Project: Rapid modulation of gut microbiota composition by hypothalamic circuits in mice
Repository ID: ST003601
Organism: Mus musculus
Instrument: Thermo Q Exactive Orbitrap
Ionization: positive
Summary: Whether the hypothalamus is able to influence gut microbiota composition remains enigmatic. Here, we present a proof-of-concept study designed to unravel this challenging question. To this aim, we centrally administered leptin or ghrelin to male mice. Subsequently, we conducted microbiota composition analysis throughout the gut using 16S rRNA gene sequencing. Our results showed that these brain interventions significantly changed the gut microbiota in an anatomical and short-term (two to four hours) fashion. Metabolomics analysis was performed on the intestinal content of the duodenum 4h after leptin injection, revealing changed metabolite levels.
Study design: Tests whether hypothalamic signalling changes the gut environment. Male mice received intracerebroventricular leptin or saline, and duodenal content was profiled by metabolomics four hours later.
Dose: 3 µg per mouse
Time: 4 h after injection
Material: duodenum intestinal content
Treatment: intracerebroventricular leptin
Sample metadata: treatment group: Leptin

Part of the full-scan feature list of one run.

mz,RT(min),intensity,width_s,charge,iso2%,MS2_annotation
498.2882,7.03,3.4e6,23,1,3,C26H44NO6S+
128.1069,7.03,2.1e6,13,1,-,C7H14NO+
100.0756,7.14,2.0e6,13,-,-,
84.0807,7.20,3.9e6,52,-,-,C5H10N+
330.2383,7.20,2.2e6,13,1,-,
114.0913,7.25,1.0e7,13,1,-,
318.1908,7.25,7.7e6,13,1,-,CAR 8:1;O2; C15H27NO6 [M+H]+
265.1544,7.25,2.7e6,13,-,-,
83.0603,7.30,1.7e8,23,1,-,
218.1386,7.30,1.3e8,13,1,1,
81.0448,7.30,1.8e7,32,1,-,C4H5N2+
61.0399,7.30,8.7e6,20,1,-,
123.0552,7.30,7.0e6,33,1,-,Nicotinamide; C6H6N2O [M+H]+
328.2226,7.30,2.7e6,16,1,2,
151.0614,7.30,2.2e6,92,-,-,C6H7N4O+
102.0661,7.30,2.0e6,10,1,-,C3H8N3O+
137.0458,7.36,1.2e8,13,1,-,
269.0878,7.36,1.0e8,13,1,-,
318.2999,7.36,1.5e7,13,1,2,
84.0637,7.36,8.4e6,39,1,-,
279.1699,7.36,4.4e6,13,1,-,
427.2911,7.36,2.9e6,13,1,-,C21H39N4O5+
497.1333,7.36,1.9e6,20,1,-,
132.1019,7.41,2.2e6,46,-,-,
311.1598,7.47,1.1e7,13,1,-,
130.1227,7.47,3.8e6,16,1,-,C7H16NO+
189.1233,7.52,4.4e6,13,-,-,C8H17N2O3+
161.1073,7.52,3.2e6,13,1,-,
144.9821,7.52,2.9e6,26,-,-,
144.0807,7.52,2.5e6,13,-,-,
231.1701,7.58,1.5e7,23,1,1,
100.0756,7.58,3.6e6,29,1,-,
549.3203,7.58,3.1e6,13,1,-,
74.0965,7.58,2.2e6,33,-,-,
342.2383,7.58,2.2e6,16,1,-,diprotin A; C17H31N3O4 [M+H]+
144.1019,7.58,2.1e6,16,-,-,C7H14NO2+
229.1545,7.63,2.5e7,13,1,-,C11H21N2O3+
502.2925,7.63,3.5e6,10,1,-,
478.2924,7.69,5.9e6,16,-,-,
160.1387,7.69,3.4e6,13,-,-,
316.2227,7.69,3.3e6,26,1,-,C15H30N3O4+
263.1421,7.69,1.9e6,29,-,-,C11H23N2O3S+
160.1332,7.74,7.0e8,13,1,-,C8H18NO2+
83.0603,7.79,1.7e8,23,-,-,
482.3238,7.79,3.8e7,13,-,-,
480.3082,7.79,1.1e7,13,1,-,
114.0913,7.79,7.2e6,23,1,-,C6H12NO+
144.9821,7.79,3.4e6,26,1,48,
114.0661,7.79,3.3e6,13,-,-,
233.1493,7.79,3.3e6,16,-,-,C10H21N2O4+
188.1279,7.79,2.8e6,13,-,-,C9H18NO3+
84.0807,7.79,2.8e6,30,-,-,C5H10N+
90.0913,7.79,2.8e6,30,-,-,
130.0862,7.79,2.5e6,55,1,-,C6H12NO2+
454.2925,7.85,2.4e7,13,-,-,LPE 16:0; C21H44NO7P [M+H]+
218.1385,7.85,4.9e6,20,1,-,
100.0756,7.90,2.8e6,20,-,-,
207.1127,7.96,2.3e7,13,-,-,C11H15N2O2+
316.2226,7.96,3.9e6,10,1,-,C15H30N3O4+
114.0662,7.96,3.5e6,13,-,-,
265.1543,7.96,3.0e6,13,-,-,Valylphenylalanine; C14H20N2O3 [M+H]+
132.1019,7.96,2.7e6,13,1,-,
328.2226,7.96,2.7e6,26,1,-,
72.0808,7.96,1.9e6,13,-,-,
173.1284,8.01,3.0e7,13,-,-,C8H17N2O2+
304.1751,8.01,1.2e7,13,-,-,CAR 7:1;O2; C14H25NO6 [M+H]+
104.0705,8.01,3.2e6,13,-,-,
130.1226,8.01,2.7e6,13,1,-,
130.1087,8.01,2.0e6,10,-,-,
834.5997,8.07,1.0e7,10,1,26,PC 40:6; C48H84NO8P [M+H]+
60.0811,8.07,6.4e6,10,1,-,
84.0637,8.07,6.1e6,27,-,-,
766.5737,8.07,5.7e6,10,1,-,PC O-36:5; C44H80NO7P [M+H]+
810.5999,8.12,2.7e7,13,1,13,PC 38:4; C46H84NO8P [M+H]+
806.5688,8.12,1.9e7,13,1,-,PC 38:6; C46H80NO8P [M+H]+
808.5834,8.12,1.3e7,10,1,-,
104.1069,8.12,7.2e6,10,-,-,
60.0810,8.12,2.7e6,14,1,-,
782.5693,8.18,8.8e7,14,1,-,
780.5530,8.18,3.5e6,14,1,-,PC 36:5; C44H78NO8P [M+H]+
384.1144,8.18,2.5e6,14,1,-,C14H18N5O8+
756.5528,8.24,7.8e6,10,1,-,PC 34:3; C42H78NO8P [M+H]+
302.2069,8.24,2.7e6,13,1,-,
166.0861,8.29,2.5e8,10,1,-,Phenylalanine; C9H11NO2 [M+H]+
104.1069,8.29,1.3e8,10,-,-,
758.5692,8.29,1.0e8,17,1,13,PC 34:2; C42H80NO8P [M+H]+
120.0807,8.29,4.1e7,10,-,-,C8H10N+
786.5996,8.29,3.2e7,23,1,-,PC 36:2; C44H84NO8P [M+H]+
176.1133,8.29,1.5e7,10,-,-,
129.1045,8.29,2.3e6,10,-,-,
104.1098,8.46,7.8e6,10,-,-,
182.0302,8.46,5.4e6,10,-,-,C5H12NO2S2+
788.6091,8.46,4.3e6,26,1,-,
105.1040,8.46,3.7e6,19,1,-,
104.1069,8.51,1.1e9,13,1,-,C5H14NO [M]+
105.1102,8.51,6.4e7,13,1,-,
86.0963,8.51,3.6e7,13,1,-,
84.0639,8.51,4.8e6,19,-,-,
132.1060,8.51,4.8e6,22,-,-,
60.0810,8.51,3.1e6,16,-,-,
